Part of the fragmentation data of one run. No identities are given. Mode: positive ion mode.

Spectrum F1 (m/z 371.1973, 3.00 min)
<mass_to_charge>70.0650 72.0807 86.0965 101.0591 111.0438 135.0439 160.0759 175.1197 212.1290 371.1990</mass_to_charge>
<rel_int>14.1 14.8 6.5 6.9 8.8 17.4 100.0 7.4 35.7 53.6</rel_int>

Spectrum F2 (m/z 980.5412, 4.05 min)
<mass_to_charge>200.1392 308.1970 409.2459 537.3010 620.3420 638.3496 735.3956 753.4127 865.4754 980.5361</mass_to_charge>
<rel_int>12.2 19.1 13.1 15.5 12.3 18.5 11.4 100.0 18.7 23.0</rel_int>

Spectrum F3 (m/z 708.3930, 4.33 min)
<mass_to_charge>183.1524 206.0961 211.1479 242.1181 293.1669 319.1832 347.1783 355.2044 365.1888 383.2003</mass_to_charge>
<rel_int>37.5 29.9 34.8 55.3 30.5 21.3 38.1 48.4 25.6 100.0</rel_int>

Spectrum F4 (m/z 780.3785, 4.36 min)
<mass_to_charge>159.1127 187.1448 270.1464 357.1785 385.1733 468.2112 469.2142 486.2213 487.2251 582.2995</mass_to_charge>
<rel_int>13.6 33.8 21.4 25.9 14.4 75.2 100.0 33.0 50.7 41.2</rel_int>

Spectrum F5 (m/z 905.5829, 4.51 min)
<mass_to_charge>181.1084 182.0925 183.1493 199.1185 211.1441 294.1927 407.2782 439.2920 449.2866 467.2968</mass_to_charge>
<rel_int>63.0 8.0 3.0 2.4 3.1 20.2 3.3 8.0 95.9 100.0</rel_int>

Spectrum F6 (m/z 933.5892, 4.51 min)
<mass_to_charge>181.1085 182.0926 199.1192 249.1718 294.1930 407.2764 449.2870 467.2973</mass_to_charge>
<rel_int>64.2 9.7 2.1 3.1 21.7 2.4 91.0 100.0</rel_int>

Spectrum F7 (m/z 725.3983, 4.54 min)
<mass_to_charge>110.0729 183.1524 211.1479 214.1014 232.1125 259.1238 270.0925 287.1198 372.2104 400.2061</mass_to_charge>
<rel_int>14.0 25.2 21.8 22.0 16.5 39.9 16.4 12.9 58.8 100.0</rel_int>

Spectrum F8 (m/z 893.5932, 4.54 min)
<mass_to_charge>99.0916 141.1137 212.1760 367.2715 409.2944 427.3049</mass_to_charge>
<rel_int>10.0 2.1 4.1 17.8 78.5 100.0</rel_int>

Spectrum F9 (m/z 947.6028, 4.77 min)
<mass_to_charge>181.1086 182.0925 195.1243 196.1084 294.1942 308.2090 449.2880 463.3031 467.3002 481.3138</mass_to_charge>
<rel_int>17.9 3.4 45.5 8.6 5.6 18.5 27.4 80.7 18.9 100.0</rel_int>

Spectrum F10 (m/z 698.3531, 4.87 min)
<mass_to_charge>120.0834 130.0526 147.0796 173.1326 187.0759 201.1282 204.1028 267.1561 348.2007 351.1751</mass_to_charge>
<rel_int>100.0 18.1 34.1 68.5 20.6 32.1 42.9 39.6 40.9 35.0</rel_int>

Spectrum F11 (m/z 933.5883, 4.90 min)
<mass_to_charge>181.1087 182.0928 199.1199 249.1707 294.1933 449.2873 467.2975</mass_to_charge>
<rel_int>60.5 12.1 2.6 3.1 18.4 91.5 100.0</rel_int>

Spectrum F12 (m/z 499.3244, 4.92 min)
<mass_to_charge>86.0964 87.0997 195.1241 196.1077 196.1271 197.1113 308.2082 309.2115 464.3055 482.3156</mass_to_charge>
<rel_int>56.6 11.3 100.0 20.5 60.9 15.0 12.1 26.9 42.5 19.4</rel_int>

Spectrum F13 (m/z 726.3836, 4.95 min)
<mass_to_charge>120.9679 164.0112 508.3022 554.3090 563.5143 585.4915 593.3598 609.3512 611.3367 655.3584</mass_to_charge>
<rel_int>49.5 81.8 63.9 47.3 30.7 23.2 36.4 24.1 37.7 100.0</rel_int>

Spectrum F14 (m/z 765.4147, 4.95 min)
<mass_to_charge>147.0760 183.1495 211.1440 248.1241 308.1971 409.2453 440.2503 458.2614 537.3034 555.3138</mass_to_charge>
<rel_int>6.6 8.5 6.4 21.3 13.9 23.5 5.3 10.7 6.3 100.0</rel_int>

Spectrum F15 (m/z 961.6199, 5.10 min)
<mass_to_charge>195.1245 196.1084 205.9230 308.2105 463.3056 481.3156</mass_to_charge>
<rel_int>35.1 8.4 4.0 18.0 73.7 100.0</rel_int>

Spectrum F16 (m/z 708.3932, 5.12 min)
<mass_to_charge>120.0821 242.1179 407.1993 490.3433 536.3525 567.5113 575.3989 591.3856 593.3756 637.4010</mass_to_charge>
<rel_int>26.6 61.2 25.3 33.1 30.1 100.0 35.7 25.5 33.8 97.7</rel_int>

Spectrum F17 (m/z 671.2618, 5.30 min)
<mass_to_charge>267.0665 321.1138 328.0504 395.0935 423.1117 480.1816 526.1860 536.1944 538.2105 582.2012</mass_to_charge>
<rel_int>10.1 10.7 15.9 11.6 12.8 31.9 10.0 10.7 10.1 100.0</rel_int>

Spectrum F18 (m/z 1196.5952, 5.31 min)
<mass_to_charge>467.1737 512.1945 580.2582 581.2669 582.2008 582.2785 625.2644 626.2637 1038.5098 1196.5928</mass_to_charge>
<rel_int>11.2 4.2 24.2 5.3 9.9 4.3 7.3 100.0 8.9 22.3</rel_int>

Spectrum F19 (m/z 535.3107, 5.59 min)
<mass_to_charge>86.0969 220.1102 249.1719 263.1764 291.1804 308.1986 403.2721 417.2890 445.2832 535.3157</mass_to_charge>
<rel_int>15.8 11.5 11.6 15.0 8.9 26.0 15.7 100.0 55.8 74.4</rel_int>

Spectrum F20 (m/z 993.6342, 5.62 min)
<mass_to_charge>296.1599 409.2450 494.3328 522.3276 621.3961 635.4116 734.4802 781.4796 847.5631 993.6282</mass_to_charge>
<rel_int>18.6 28.9 14.2 32.2 13.8 16.7 20.6 100.0 17.6 31.2</rel_int>

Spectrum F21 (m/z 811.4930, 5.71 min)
<mass_to_charge>141.1024 169.0977 229.1192 245.1871 282.1835 286.1418 371.2311 413.2783 680.4036 811.4962</mass_to_charge>
<rel_int>22.3 53.1 14.2 24.1 39.2 41.8 14.1 100.0 14.3 19.7</rel_int>

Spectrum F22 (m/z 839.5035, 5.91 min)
<mass_to_charge>183.1498 211.1447 268.1661 324.2300 326.1730 439.2568 473.2782 552.3419 665.4283 839.5073</mass_to_charge>
<rel_int>30.2 34.3 13.7 19.4 15.2 25.2 100.0 25.2 23.4 14.0</rel_int>

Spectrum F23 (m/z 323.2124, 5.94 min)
<mass_to_charge>70.0654 119.0863 134.0974 139.9530 146.0975 174.1292 219.1515 323.2152</mass_to_charge>
<rel_int>5.2 6.9 39.5 4.9 18.2 15.2 100.0 31.4</rel_int>

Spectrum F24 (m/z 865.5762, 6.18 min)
<mass_to_charge>294.1817 296.1610 381.2504 409.2455 494.3336 522.3282 621.3975 653.4227 734.4807 865.5738</mass_to_charge>
<rel_int>7.5 13.4 7.7 17.1 7.8 13.8 10.8 100.0 8.9 7.8</rel_int>

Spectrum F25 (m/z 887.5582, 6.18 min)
<mass_to_charge>502.3053 548.3126 615.3913 617.3699 661.3968 728.4756 730.4550 774.4814 843.5411 887.5671</mass_to_charge>
<rel_int>4.0 2.9 4.2 3.7 11.0 5.4 5.5 25.0 3.6 100.0</rel_int>

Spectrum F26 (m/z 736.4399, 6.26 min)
<mass_to_charge>120.0825 169.1366 195.1160 197.1319 296.2027 342.1876 395.2736 538.3123 609.3881 637.3832</mass_to_charge>
<rel_int>70.1 55.2 21.1 65.8 66.2 100.0 27.4 27.3 20.7 36.5</rel_int>

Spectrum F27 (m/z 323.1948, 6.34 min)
<mass_to_charge>70.0356 88.8928 91.0544 126.0752 154.0851 168.1010 196.0960 210.1120 323.1970</mass_to_charge>
<rel_int>5.1 5.3 7.0 6.4 10.4 10.5 100.0 58.6 56.7</rel_int>

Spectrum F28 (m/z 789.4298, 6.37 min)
<mass_to_charge>155.0825 159.0927 183.1507 244.1102 268.1685 313.1693 341.1643 426.2545 454.2500 789.4387</mass_to_charge>
<rel_int>24.0 87.3 23.9 24.6 23.4 24.6 100.0 74.0 76.4 90.7</rel_int>

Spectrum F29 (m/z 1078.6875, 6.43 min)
<mass_to_charge>214.1180 296.1607 313.1869 381.2487 409.2463 522.3282 653.4227 834.5043 947.5917 1078.6808</mass_to_charge>
<rel_int>14.3 7.9 7.5 5.6 13.9 12.6 100.0 8.4 5.5 10.7</rel_int>

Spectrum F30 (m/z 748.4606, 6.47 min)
<mass_to_charge>86.0981 116.0730 169.1373 197.1330 296.2043 312.1996 324.2000 409.2922 437.2870 534.3428</mass_to_charge>
<rel_int>46.8 13.1 100.0 41.1 12.6 29.3 22.7 13.6 36.5 9.9</rel_int>

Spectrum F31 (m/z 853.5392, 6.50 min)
<mass_to_charge>183.1495 211.1447 310.2138 326.1721 411.2642 439.2573 524.3398 552.3416 665.4253 778.5097</mass_to_charge>
<rel_int>15.4 36.5 24.1 7.0 10.8 100.0 10.2 88.1 40.1 12.4</rel_int>

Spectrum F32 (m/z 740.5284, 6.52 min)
<mass_to_charge>86.0976 185.1680 213.1636 284.2026 312.2344 383.2721 397.2893 425.3214 496.3589 609.4445</mass_to_charge>
<rel_int>42.3 97.9 100.0 44.2 69.3 32.4 42.0 25.0 71.9 27.6</rel_int>

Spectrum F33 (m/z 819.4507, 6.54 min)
<mass_to_charge>120.0803 217.1332 245.1286 279.1703 342.1806 360.1900 376.2232 473.2751 474.2789 801.5507</mass_to_charge>
<rel_int>9.2 11.7 9.2 6.2 7.7 7.8 15.6 100.0 11.4 19.3</rel_int>

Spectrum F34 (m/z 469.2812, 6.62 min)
<mass_to_charge>70.0654 124.1129 186.1295 197.1664 213.1407 225.1618 310.1950 355.2056 372.2339 469.2861</mass_to_charge>
<rel_int>3.0 100.0 5.3 11.0 4.9 12.5 10.9 3.5 3.5 12.2</rel_int>

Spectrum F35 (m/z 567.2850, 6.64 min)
<mass_to_charge>86.0969 87.1003 136.0767 137.0801 245.1884 246.1918 306.1011 323.1092 324.1126 550.3832</mass_to_charge>
<rel_int>60.4 11.7 100.0 34.1 8.4 4.4 4.9 8.7 9.4 4.0</rel_int>

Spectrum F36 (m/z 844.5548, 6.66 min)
<mass_to_charge>183.1497 211.1447 227.1759 324.2298 409.3185 437.3140 550.3981 663.4835 772.4203 844.5603</mass_to_charge>
<rel_int>56.2 74.1 18.8 100.0 28.4 62.2 47.5 31.8 29.6 29.5</rel_int>

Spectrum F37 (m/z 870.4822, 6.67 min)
<mass_to_charge>120.0809 185.1652 213.1603 233.1659 261.1610 360.2294 473.3134 507.3001 620.3865 751.4176</mass_to_charge>
<rel_int>51.8 64.8 65.6 58.2 49.6 100.0 39.6 24.5 29.4 24.1</rel_int>

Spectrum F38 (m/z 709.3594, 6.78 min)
<mass_to_charge>86.0977 120.0826 229.0690 247.0795 348.1415 366.1544 376.1405 394.1523 507.2385 568.5120</mass_to_charge>
<rel_int>11.8 100.0 4.8 5.4 5.4 8.0 30.5 24.0 12.0 5.4</rel_int>

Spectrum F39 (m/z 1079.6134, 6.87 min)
<mass_to_charge>120.0807 169.1336 217.1337 245.1287 279.1708 376.2234 381.2141 409.2088 473.2749 508.2755</mass_to_charge>
<rel_int>5.0 9.0 8.2 6.9 6.1 10.3 7.9 11.6 100.0 11.3</rel_int>

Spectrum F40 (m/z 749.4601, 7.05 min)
<mass_to_charge>86.0970 183.1508 211.1460 217.1359 245.1308 324.2313 358.2163 443.3061 471.3018 749.4652</mass_to_charge>
<rel_int>66.9 70.6 43.8 89.5 100.0 48.7 96.1 52.4 88.4 59.8</rel_int>

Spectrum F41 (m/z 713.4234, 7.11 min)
<mass_to_charge>98.0614 120.0824 213.1628 217.1374 245.1333 279.1755 342.1886 360.1978 376.2311 473.2849</mass_to_charge>
<rel_int>8.7 9.9 4.8 15.5 12.5 8.6 7.2 7.5 18.9 100.0</rel_int>

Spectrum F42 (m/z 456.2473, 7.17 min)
<mass_to_charge>98.0593 154.0837 188.0683 196.0940 234.1571 263.1732 291.1683 303.1966 309.1787 456.2467</mass_to_charge>
<rel_int>3.5 6.4 4.3 39.5 3.3 20.0 6.8 3.2 100.0 34.9</rel_int>

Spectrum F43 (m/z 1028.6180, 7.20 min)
<mass_to_charge>211.1444 217.1350 245.1296 310.2123 409.2813 457.2788 473.2772 528.3544 556.3495 1028.6268</mass_to_charge>
<rel_int>12.9 24.3 11.2 13.0 11.2 19.0 100.0 15.6 14.2 23.8</rel_int>

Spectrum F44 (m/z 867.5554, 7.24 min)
<mass_to_charge>197.1663 223.7808 225.1604 324.2291 425.2805 453.2726 538.3649 566.3569 679.4417 792.5203</mass_to_charge>
<rel_int>7.9 6.6 52.1 28.3 8.1 100.0 11.5 89.5 39.2 9.5</rel_int>

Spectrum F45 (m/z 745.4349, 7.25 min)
<mass_to_charge>95.0863 183.1458 226.1234 227.8493 318.3695 567.5764 604.5502</mass_to_charge>
<rel_int>18.8 11.1 11.3 10.4 13.0 12.8 100.0</rel_int>

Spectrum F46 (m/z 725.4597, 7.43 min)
<mass_to_charge>120.0827 126.1296 217.1374 225.2002 245.1332 253.1954 279.1765 360.1980 376.2310 473.2849</mass_to_charge>
<rel_int>9.9 12.4 12.7 10.2 10.0 6.4 9.9 7.4 14.8 100.0</rel_int>

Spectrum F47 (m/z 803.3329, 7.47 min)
<mass_to_charge>288.9137 290.9283 314.9280 332.9387 357.0128 399.0252 401.0392 417.0364 419.0505 571.1682</mass_to_charge>
<rel_int>34.0 44.5 100.0 58.5 42.3 35.3 62.2 69.2 73.2 32.6</rel_int>

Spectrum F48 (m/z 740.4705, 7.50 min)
<mass_to_charge>159.0953 169.1373 197.1331 272.1827 282.2249 300.1795 310.2207 468.3094 496.3043 609.3918</mass_to_charge>
<rel_int>37.9 29.8 100.0 13.1 10.1 10.2 81.4 14.3 47.1 32.1</rel_int>

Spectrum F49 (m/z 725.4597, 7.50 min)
<mass_to_charge>120.0825 126.1297 217.1374 225.2001 245.1329 253.1956 279.1759 360.1982 376.2308 473.2848</mass_to_charge>
<rel_int>9.6 8.8 14.4 10.6 10.9 6.6 9.5 7.3 16.1 100.0</rel_int>

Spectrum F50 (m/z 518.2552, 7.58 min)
<mass_to_charge>177.9559 182.0392 201.9562 226.0656 243.0689 261.0786 268.0766 286.0881 304.0982 346.1103</mass_to_charge>
<rel_int>18.2 28.7 16.7 38.1 22.0 30.3 72.0 47.9 100.0 33.2</rel_int>

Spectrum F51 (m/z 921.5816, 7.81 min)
<mass_to_charge>217.1331 223.1800 245.1284 251.1749 279.1700 350.2435 376.2231 449.3118 473.2749 921.5781</mass_to_charge>
<rel_int>8.2 8.4 5.7 8.9 6.6 15.7 13.0 21.3 100.0 9.0</rel_int>

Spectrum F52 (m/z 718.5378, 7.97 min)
<mass_to_charge>83.0863 95.0867 97.1021 109.1024 121.1027 158.8661 269.8853 330.9981 347.0262 577.5290</mass_to_charge>
<rel_int>5.3 13.0 7.4 10.9 5.6 4.9 5.0 8.3 5.0 100.0</rel_int>

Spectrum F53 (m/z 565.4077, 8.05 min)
<mass_to_charge>86.0964 229.1236 279.2194 280.2033 392.3046 547.3999 565.4108</mass_to_charge>
<rel_int>20.9 3.5 100.0 23.2 23.7 38.0 19.6</rel_int>

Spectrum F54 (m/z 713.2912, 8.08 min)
<mass_to_charge>275.1304 293.1419 319.1576 337.1687 355.0939 373.1072 381.1962 417.1388 443.1531 461.1648</mass_to_charge>
<rel_int>16.4 28.1 61.1 30.8 5.2 8.1 100.0 5.4 23.9 7.5</rel_int>

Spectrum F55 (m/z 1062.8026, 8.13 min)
<mass_to_charge>109.1009 115.0861 305.2567 323.2688 341.2794 359.2896 563.5032</mass_to_charge>
<rel_int>2.8 30.5 2.0 11.0 19.7 33.7 100.0</rel_int>

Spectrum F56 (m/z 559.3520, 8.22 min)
<mass_to_charge>98.9754 116.9857 183.1741 239.1333 257.1436 275.1541 281.1429 299.1546 317.1654 359.1760</mass_to_charge>
<rel_int>5.4 7.1 5.0 12.1 46.2 28.8 12.0 100.0 45.6 31.6</rel_int>

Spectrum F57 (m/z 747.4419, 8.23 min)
<mass_to_charge>83.0473 382.1820 390.2449 481.2494 487.2982 495.2649 588.3630 594.3380 606.5341 634.3699</mass_to_charge>
<rel_int>4.9 6.2 6.8 7.6 51.2 2.8 11.2 6.5 3.1 100.0</rel_int>

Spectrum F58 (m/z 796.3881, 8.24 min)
<mass_to_charge>93.0696 95.0489 121.0645 124.9996 147.0804 165.0910 169.0260 209.1179 439.1749 779.3647</mass_to_charge>
<rel_int>11.8 3.9 100.0 9.2 7.6 50.5 5.5 13.2 11.7 10.4</rel_int>

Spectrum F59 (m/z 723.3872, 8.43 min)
<mass_to_charge>120.0823 140.1453 159.0942 197.1684 225.1639 231.1517 335.1449 352.1722 372.2356 530.3188</mass_to_charge>
<rel_int>10.3 10.5 54.0 32.6 100.0 9.0 21.6 15.5 43.8 11.5</rel_int>

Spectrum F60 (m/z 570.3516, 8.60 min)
<mass_to_charge>89.0592 133.0853 250.1013 268.1134 284.1067 294.0925 371.2282 438.2329 456.2475 570.3524</mass_to_charge>
<rel_int>23.2 16.9 3.7 4.4 6.7 10.1 11.7 3.7 100.0 55.3</rel_int>

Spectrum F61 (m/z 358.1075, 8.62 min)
<mass_to_charge>88.0221 90.9481 128.9641 131.9878 139.9928 156.9958 158.0037 241.0182 252.0831 284.1097</mass_to_charge>
<rel_int>15.2 15.0 19.1 29.6 36.9 100.0 33.5 17.9 36.1 53.9</rel_int>

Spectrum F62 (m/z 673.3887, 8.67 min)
<mass_to_charge>89.0600 179.0795 269.1113 360.1955 409.3068 451.3161 505.3233 541.3480 583.3616 673.3923</mass_to_charge>
<rel_int>5.8 24.9 25.2 7.2 21.4 100.0 9.4 89.8 5.8 57.8</rel_int>

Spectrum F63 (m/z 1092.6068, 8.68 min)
<mass_to_charge>128.8816 131.8683 337.0275 820.4733 963.2886 1048.5879 1085.9761 1092.6062</mass_to_charge>
<rel_int>5.0 5.5 7.2 8.4 8.8 12.3 9.7 100.0</rel_int>

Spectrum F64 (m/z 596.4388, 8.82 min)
<mass_to_charge>140.1451 225.9354 248.9501 253.2313 281.2266 304.9784 322.1642 325.2786 352.2646 465.3526</mass_to_charge>
<rel_int>83.0 11.0 9.6 100.0 71.2 14.2 9.1 32.9 88.8 15.1</rel_int>

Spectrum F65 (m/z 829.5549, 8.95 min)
<mass_to_charge>143.0113 145.0269 161.0218 189.0168 205.0119 231.0275 327.0960 369.1067 399.2520 443.2412</mass_to_charge>
<rel_int>66.7 43.8 29.2 19.6 17.7 18.4 26.5 57.0 100.0 62.3</rel_int>

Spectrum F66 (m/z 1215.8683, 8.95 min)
<mass_to_charge>143.0113 145.0269 161.0220 367.1078 369.1085 399.2536 443.2437 793.5369 811.5472 829.5577</mass_to_charge>
<rel_int>56.7 36.9 29.9 21.7 65.7 100.0 64.4 27.9 37.8 37.1</rel_int>

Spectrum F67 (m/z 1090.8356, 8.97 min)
<mass_to_charge>115.0865 116.0712 137.1762 351.3030 369.3125 387.3248 421.2246 563.5057 952.5160 1055.4346</mass_to_charge>
<rel_int>35.2 3.6 3.6 5.7 18.5 31.1 4.8 100.0 5.6 5.1</rel_int>

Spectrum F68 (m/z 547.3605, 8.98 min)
<mass_to_charge>163.0625 178.0739 230.1054 232.1214 249.1477 275.1281 291.1579 293.1389 335.1494 547.3671</mass_to_charge>
<rel_int>14.6 45.9 14.5 17.0 5.7 10.5 5.3 27.9 18.0 100.0</rel_int>

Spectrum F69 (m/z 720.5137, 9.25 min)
<mass_to_charge>83.0864 87.0449 89.0609 95.0808 95.0868 97.1023 109.1024 133.0878 313.2776 579.5150</mass_to_charge>
<rel_int>7.5 4.4 36.7 4.3 17.1 4.7 7.0 16.8 7.4 100.0</rel_int>

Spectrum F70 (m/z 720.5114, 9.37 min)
<mass_to_charge>83.0863 87.0451 89.0609 95.0865 117.0921 133.0880 177.1149 296.2981 570.2062 579.5151</mass_to_charge>
<rel_int>7.3 14.3 100.0 6.7 7.5 50.6 14.5 5.0 7.9 65.8</rel_int>

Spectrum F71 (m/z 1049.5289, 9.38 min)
<mass_to_charge>226.0686 438.2823 536.2578</mass_to_charge>
<rel_int>26.4 100.0 37.3</rel_int>

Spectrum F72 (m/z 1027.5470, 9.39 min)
<mass_to_charge>109.0281 126.0547 144.0652 320.2581 332.2579 338.2684 350.2684 380.2796 398.2901 416.3001</mass_to_charge>
<rel_int>2.8 25.8 90.5 3.3 4.7 4.0 44.5 13.2 46.3 100.0</rel_int>

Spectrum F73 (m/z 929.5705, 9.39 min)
<mass_to_charge>96.0441 126.0547 144.0653 320.2586 332.2582 338.2687 350.2688 380.2802 398.2906 416.3010</mass_to_charge>
<rel_int>15.8 28.8 100.0 4.0 5.9 4.3 47.4 12.7 44.8 72.4</rel_int>

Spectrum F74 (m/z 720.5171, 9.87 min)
<mass_to_charge>83.0866 95.0868 109.1026 134.0466 191.0694 256.2688 305.1155 313.2804 325.2801 579.5128</mass_to_charge>
<rel_int>5.8 12.7 7.3 4.5 11.5 5.2 8.9 8.8 4.4 100.0</rel_int>

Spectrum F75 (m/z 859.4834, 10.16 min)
<mass_to_charge>131.9953 159.9902 245.9910 368.2102 414.2159 456.1902 458.2057 476.2158 629.2582 859.4805</mass_to_charge>
<rel_int>62.9 60.5 44.4 37.8 48.2 34.4 100.0 39.9 69.2 76.5</rel_int>

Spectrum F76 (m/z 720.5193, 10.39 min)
<mass_to_charge>83.0872 89.0615 95.0875 97.1031 109.1035 123.1195 133.0888 313.2816 325.2822 579.5164</mass_to_charge>
<rel_int>5.9 10.3 12.2 5.2 7.5 3.8 6.1 8.5 3.7 100.0</rel_int>

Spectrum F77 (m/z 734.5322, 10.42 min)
<mass_to_charge>83.0872 95.0875 97.1031 109.1035 135.1197 265.2591 329.2769 339.2979 593.4116 593.5298</mass_to_charge>
<rel_int>5.6 10.9 5.1 5.3 4.2 6.8 4.2 10.1 4.4 100.0</rel_int>

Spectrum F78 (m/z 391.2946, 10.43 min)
<mass_to_charge>137.0681 179.0788 391.2934</mass_to_charge>
<rel_int>40.3 11.7 100.0</rel_int>

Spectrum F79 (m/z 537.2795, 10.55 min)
<mass_to_charge>281.2951 282.2789 299.3057 332.0829 346.2711 375.2979 391.2931 417.3089 447.3187 507.3390</mass_to_charge>
<rel_int>33.8 100.0 28.0 18.6 67.2 20.9 12.1 28.6 52.4 19.8</rel_int>

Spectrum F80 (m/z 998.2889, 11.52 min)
<mass_to_charge>149.0448 225.0432 281.0520 285.0103 299.0623 341.0182 355.0700 359.0284 371.1022 429.0894</mass_to_charge>
<rel_int>14.1 11.1 20.1 36.0 40.8 15.3 100.0 55.4 32.0 24.3</rel_int>

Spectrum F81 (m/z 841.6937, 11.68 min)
<mass_to_charge>95.0852 259.1725 273.1885 277.1836 287.2045 333.2092 565.5190 571.4397 585.4546 841.6864</mass_to_charge>
<rel_int>4.1 100.0 10.4 5.1 10.6 3.7 20.6 8.8 12.1 19.3</rel_int>

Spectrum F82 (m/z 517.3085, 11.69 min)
<mass_to_charge>89.0601 133.0863 171.0216 199.0164 227.0848 255.0802 293.0603 349.1233 405.1874 461.2501</mass_to_charge>
<rel_int>6.6 4.0 13.4 7.3 4.0 12.1 31.1 54.3 100.0 23.9</rel_int>

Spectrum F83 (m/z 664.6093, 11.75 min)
<mass_to_charge>89.0602 133.0869 177.1138 283.1785 440.2125 495.2703 496.2746 552.3389 608.4028 664.6149</mass_to_charge>
<rel_int>100.0 65.8 13.5 93.5 11.9 10.6 25.0 12.5 9.5 9.2</rel_int>

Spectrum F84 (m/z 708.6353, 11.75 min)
<mass_to_charge>89.0546 89.0615 133.0888 177.1161 327.2098 439.2146 495.2786 551.3426 607.4067 663.4706</mass_to_charge>
<rel_int>16.4 100.0 68.8 14.9 65.6 28.1 72.0 43.1 30.5 27.6</rel_int>

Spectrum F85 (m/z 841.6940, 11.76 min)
<mass_to_charge>95.0851 109.1008 259.1726 273.1890 277.1824 287.2046 565.5200 571.4410 585.4558 841.6868</mass_to_charge>
<rel_int>4.6 3.9 100.0 9.6 3.2 8.0 19.1 8.3 12.5 15.1</rel_int>

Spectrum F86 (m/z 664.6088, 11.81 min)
<mass_to_charge>89.0591 133.0852 177.1116 283.1751 440.2072 495.2655 496.2694 552.3341 608.3959 664.6078</mass_to_charge>
<rel_int>96.6 64.1 14.1 100.0 10.6 8.8 21.0 9.1 7.1 8.8</rel_int>

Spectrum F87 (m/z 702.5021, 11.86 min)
<mass_to_charge>87.0454 89.0611 131.0725 133.0882 175.0998 177.1154 221.1427 283.1812 459.2899 503.3167</mass_to_charge>
<rel_int>10.6 100.0 3.3 64.0 2.4 15.1 4.2 2.6 2.4 28.4</rel_int>

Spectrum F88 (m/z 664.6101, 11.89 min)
<mass_to_charge>89.0594 133.0856 177.1120 239.1490 283.1757 440.2081 495.2675 496.2694 552.3322 664.6090</mass_to_charge>
<rel_int>99.7 63.3 12.3 7.3 100.0 6.1 5.6 15.7 7.4 9.8</rel_int>

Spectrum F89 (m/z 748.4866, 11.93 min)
<mass_to_charge>89.0610 133.0881 167.9827 185.9936 301.2179 415.2311 427.2312 449.2132 480.2549 492.2562</mass_to_charge>
<rel_int>100.0 59.5 93.1 39.7 27.5 30.5 62.4 34.0 20.1 52.9</rel_int>

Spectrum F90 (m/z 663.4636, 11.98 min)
<mass_to_charge>89.0593 327.0771 383.1405 439.2030 495.2647 551.3270 607.3900 663.4630</mass_to_charge>
<rel_int>2.0 2.5 9.7 25.1 47.9 23.0 11.9 100.0</rel_int>

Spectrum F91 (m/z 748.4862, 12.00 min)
<mass_to_charge>89.0610 133.0881 167.9827 185.9936 301.2179 415.2310 427.2314 449.2131 480.2561 492.2558</mass_to_charge>
<rel_int>80.5 48.3 100.0 39.5 28.5 35.0 67.5 31.9 21.5 44.5</rel_int>

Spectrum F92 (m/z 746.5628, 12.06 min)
<mass_to_charge>87.0454 89.0610 131.0724 133.0881 175.0996 177.1154 221.1426 309.1972 547.3439 605.5541</mass_to_charge>
<rel_int>11.8 100.0 3.7 64.4 2.4 15.5 4.4 2.5 21.0 5.2</rel_int>

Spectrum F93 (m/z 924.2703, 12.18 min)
<mass_to_charge>149.0448 223.0636 281.0513 285.0098 299.0619 341.0177 355.0694 359.0279 371.1009 429.0883</mass_to_charge>
<rel_int>13.3 14.4 18.4 38.1 35.2 16.8 100.0 47.2 27.8 36.1</rel_int>

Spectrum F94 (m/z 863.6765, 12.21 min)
<mass_to_charge>253.0477 299.1657 313.1812 327.1972 593.4214 607.4373 621.4530 633.5972 799.6799 863.6757</mass_to_charge>
<rel_int>2.7 12.4 14.6 5.4 9.2 13.4 6.7 2.3 4.0 100.0</rel_int>

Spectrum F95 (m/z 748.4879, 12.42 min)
<mass_to_charge>89.0615 133.0888 167.9835 185.9946 301.2193 415.2334 427.2331 449.2150 480.2580 492.2582</mass_to_charge>
<rel_int>49.9 31.9 100.0 34.1 27.6 32.9 70.2 33.2 21.4 49.5</rel_int>

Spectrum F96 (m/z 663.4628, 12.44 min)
<mass_to_charge>89.0593 327.0780 383.1416 439.2035 495.2656 551.3279 607.3909 663.4640</mass_to_charge>
<rel_int>1.3 3.1 10.5 27.1 52.4 25.4 16.0 100.0</rel_int>

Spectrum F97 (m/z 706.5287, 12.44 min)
<mass_to_charge>81.0711 83.0863 95.0868 96.0900 109.1027 496.2776 552.3387 564.5188 565.5214 566.5246</mass_to_charge>
<rel_int>10.8 6.1 14.7 5.4 8.7 7.2 6.3 30.3 21.1 100.0</rel_int>

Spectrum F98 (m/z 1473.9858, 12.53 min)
<mass_to_charge>167.9796 427.2242 460.9866 695.9442 713.8097 748.4871 1473.9867</mass_to_charge>
<rel_int>12.2 12.0 7.1 5.9 6.8 100.0 82.9</rel_int>

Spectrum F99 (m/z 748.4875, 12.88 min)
<mass_to_charge>89.0610 133.0881 167.9827 185.9936 301.2179 415.2311 427.2313 449.2133 480.2558 492.2559</mass_to_charge>
<rel_int>39.3 22.7 100.0 38.3 35.5 35.2 71.4 29.9 19.1 52.0</rel_int>

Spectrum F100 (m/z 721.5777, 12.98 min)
<mass_to_charge>89.0609 133.0880 177.1152 327.2077 347.2981 348.3013 397.2195 397.2828 398.2218 398.2863</mass_to_charge>
<rel_int>29.6 21.6 3.4 24.1 4.6 4.6 4.0 90.6 4.1 100.0</rel_int>

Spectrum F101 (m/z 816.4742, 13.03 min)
<mass_to_charge>167.9799 185.9905 301.2124 415.2234 427.2240 449.2061 492.2482 603.5365 705.4470 748.4886</mass_to_charge>
<rel_int>15.8 6.2 5.5 6.1 12.2 4.5 10.9 7.0 4.2 100.0</rel_int>

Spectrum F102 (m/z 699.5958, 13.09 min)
<mass_to_charge>83.0867 85.1023 89.0067 97.1026 105.0020 111.1185 357.2884 429.3120 699.6025</mass_to_charge>
<rel_int>6.6 10.2 5.2 9.9 100.0 5.8 2.7 13.5 4.4</rel_int>

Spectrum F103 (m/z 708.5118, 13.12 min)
<mass_to_charge>384.1546 439.2148 440.2186 495.2785 496.2816 551.3425 552.3460 607.4073 608.4103 664.4741</mass_to_charge>
<rel_int>6.3 22.0 30.9 49.9 100.0 20.0 69.1 11.2 64.2 59.0</rel_int>

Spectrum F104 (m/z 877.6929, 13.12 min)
<mass_to_charge>313.1809 327.1959 341.2118 543.4417 557.4514 607.4374 621.4518 635.4641 813.6947 877.6907</mass_to_charge>
<rel_int>24.4 1.6 4.2 1.0 1.1 12.4 13.9 1.3 3.6 100.0</rel_int>

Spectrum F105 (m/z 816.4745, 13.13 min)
<mass_to_charge>167.9800 185.9908 301.2128 415.2250 427.2248 449.2058 492.2484 603.5371 705.4468 748.4894</mass_to_charge>
<rel_int>16.8 6.8 5.1 5.3 13.4 4.6 11.6 7.0 3.8 100.0</rel_int>

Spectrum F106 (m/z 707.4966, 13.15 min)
<mass_to_charge>439.2125 440.2157 495.2752 496.2786 551.3392 552.3427 566.5245 608.4066 664.4699 707.5044</mass_to_charge>
<rel_int>23.7 31.1 52.9 100.0 24.4 66.7 49.0 56.1 48.5 93.8</rel_int>

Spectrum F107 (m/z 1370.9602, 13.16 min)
<mass_to_charge>439.2035 495.2654 496.2683 551.3280 552.3316 607.3907 608.3940 663.4531 664.4566 709.5154</mass_to_charge>
<rel_int>28.1 100.0 53.3 62.7 39.6 59.5 47.2 87.4 87.4 16.8</rel_int>

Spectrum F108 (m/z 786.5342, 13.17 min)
<mass_to_charge>124.0869 383.1420 439.2054 495.2676 551.3306 607.3938 663.4566</mass_to_charge>
<rel_int>100.0 3.9 15.7 41.6 22.6 20.4 15.7</rel_int>

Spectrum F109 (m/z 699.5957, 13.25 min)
<mass_to_charge>83.0872 85.1029 89.0074 97.1032 104.9938 105.0027 111.1192 357.2920 429.3150 699.6017</mass_to_charge>
<rel_int>6.9 9.5 4.9 10.0 15.4 100.0 5.5 3.7 13.5 6.0</rel_int>

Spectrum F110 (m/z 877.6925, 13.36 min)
<mass_to_charge>299.1662 313.1808 327.1957 341.2123 565.5173 607.4373 621.4521 635.4675 813.6920 877.6912</mass_to_charge>
<rel_int>2.0 25.9 1.9 2.7 1.3 12.0 11.9 2.0 4.2 100.0</rel_int>

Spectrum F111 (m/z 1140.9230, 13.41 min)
<mass_to_charge>156.9080 174.8325 383.3169 399.3105 539.4319 540.4371 798.6128 937.7323 938.7386 956.7137</mass_to_charge>
<rel_int>4.4 4.6 7.4 5.8 19.5 17.5 13.5 20.3 100.0 6.0</rel_int>

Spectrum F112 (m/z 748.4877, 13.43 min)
<mass_to_charge>89.0610 133.0881 167.9827 185.9936 301.2176 415.2313 427.2314 449.2132 480.2558 492.2560</mass_to_charge>
<rel_int>33.8 19.7 100.0 35.6 28.2 30.4 60.1 29.8 18.3 47.0</rel_int>

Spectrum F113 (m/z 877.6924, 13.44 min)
<mass_to_charge>299.1653 313.1806 327.1958 341.2112 543.4355 607.4365 621.4516 635.4687 813.6920 877.6888</mass_to_charge>
<rel_int>2.9 23.2 2.1 2.3 1.4 13.4 13.0 2.1 4.4 100.0</rel_int>

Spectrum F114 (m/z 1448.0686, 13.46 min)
<mass_to_charge>135.1172 149.1330 294.2829 369.8444 467.7530 563.5095 603.5410 702.5180 704.5278 997.6550</mass_to_charge>
<rel_int>3.2 2.4 5.1 2.1 2.1 89.6 100.0 2.3 4.1 2.6</rel_int>

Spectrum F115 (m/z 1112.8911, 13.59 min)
<mass_to_charge>141.1284 383.3203 399.3159 539.4362 797.6221 937.7433</mass_to_charge>
<rel_int>2.5 12.7 3.6 37.8 9.4 100.0</rel_int>

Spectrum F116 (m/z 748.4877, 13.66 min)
<mass_to_charge>167.9796 185.9901 301.2117 415.2221 427.2218 428.2259 449.2032 450.2079 492.2453 493.2488</mass_to_charge>
<rel_int>100.0 37.5 21.3 20.3 35.3 38.7 19.5 17.2 23.7 32.4</rel_int>

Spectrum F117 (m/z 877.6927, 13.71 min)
<mass_to_charge>299.1667 313.1816 313.2198 327.1973 543.4413 607.4380 621.4518 635.4685 813.6943 877.6899</mass_to_charge>
<rel_int>3.4 17.2 1.2 8.6 1.4 14.9 9.7 3.9 5.1 100.0</rel_int>

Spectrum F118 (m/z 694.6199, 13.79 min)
<mass_to_charge>87.0439 89.0593 117.0908 133.0855 177.1119 239.1485 283.1752 327.2012 553.5089 694.6158</mass_to_charge>
<rel_int>4.5 100.0 4.2 69.6 12.0 5.2 10.4 61.9 9.8 9.7</rel_int>

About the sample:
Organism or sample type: Burkholderia
MS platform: Orbitrap ID-X
Preparation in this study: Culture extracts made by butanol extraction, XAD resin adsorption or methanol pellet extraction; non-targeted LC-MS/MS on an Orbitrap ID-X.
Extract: butanol
Medium: M20
Method: Orbitrap ID-X LC-MS/MS
Study: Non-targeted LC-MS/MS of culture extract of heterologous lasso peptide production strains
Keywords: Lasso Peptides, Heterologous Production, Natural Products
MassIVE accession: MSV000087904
